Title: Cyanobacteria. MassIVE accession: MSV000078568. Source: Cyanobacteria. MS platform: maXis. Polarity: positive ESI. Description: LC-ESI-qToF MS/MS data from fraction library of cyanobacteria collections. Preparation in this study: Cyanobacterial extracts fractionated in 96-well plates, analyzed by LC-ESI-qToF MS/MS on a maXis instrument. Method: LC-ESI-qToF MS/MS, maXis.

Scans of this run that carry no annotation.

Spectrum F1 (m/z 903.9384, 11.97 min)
intense (above 33% of base peak)	227.067
moderate (8-33%)	635.216 159.047 363.115 771.263 295.089 431.137 499.157 567.181 624.619 560.568 538.537 703.227 591.571

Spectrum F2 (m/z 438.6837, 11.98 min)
intense (above 33% of base peak)	371.357 264.729 373.347
moderate (8-33%)	301.300 309.148 335.226 302.331 284.959 436.887 301.059 436.404 412.404 219.030 255.141

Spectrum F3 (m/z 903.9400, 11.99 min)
intense (above 33% of base peak)	227.068 363.117 703.228
moderate (8-33%)	431.137 771.258 567.186 499.169 538.537 625.655 566.564 494.823 902.069 432.138 615.577

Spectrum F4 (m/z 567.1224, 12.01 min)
intense (above 33% of base peak)	363.115 227.068 431.139
moderate (8-33%)	295.092 159.046 364.116 365.118 331.356 499.168
faint (below 8%)	313.338 229.074 228.072 532.634 564.904

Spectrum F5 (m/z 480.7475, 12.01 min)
intense (above 33% of base peak)	217.029 209.058 441.518 218.042 380.343 479.140 421.443 355.073 479.005 159.041 259.157 161.143 465.776 413.121

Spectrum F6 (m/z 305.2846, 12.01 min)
intense (above 33% of base peak)	303.264 243.294 146.191 175.065 162.990 239.210

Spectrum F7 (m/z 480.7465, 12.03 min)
intense (above 33% of base peak)	357.339 438.700 458.491 478.774 179.096 209.116 249.232 256.301 435.122 108.990 434.521 346.389 387.033 457.230

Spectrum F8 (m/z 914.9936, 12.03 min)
intense (above 33% of base peak)	591.566 870.014 531.512 579.563 227.067
moderate (8-33%)	639.611 592.575 607.573 565.541 503.503 913.063 577.579 580.565 363.109

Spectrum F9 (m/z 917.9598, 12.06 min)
intense (above 33% of base peak)	591.566 625.551 592.576 643.563 639.614 565.533 607.576 559.525 608.578 871.019 580.571 916.068 552.560 626.559

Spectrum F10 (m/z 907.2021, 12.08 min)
intense (above 33% of base peak)	227.069 904.039 363.116 905.036
moderate (8-33%)	703.230 431.135 771.247 567.186 565.545 499.157 538.534 626.592 625.590 635.204

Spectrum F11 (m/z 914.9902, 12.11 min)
intense (above 33% of base peak)	591.565 870.015 871.010 579.553 592.569
moderate (8-33%)	559.525 607.574 606.572 580.569 227.068 531.514 515.514 565.530 593.576

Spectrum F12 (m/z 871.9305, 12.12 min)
intense (above 33% of base peak)	227.067 593.579
moderate (8-33%)	431.139 567.203 704.227 618.686 870.094 591.590 363.117 467.213 499.167 594.596 501.162 597.609
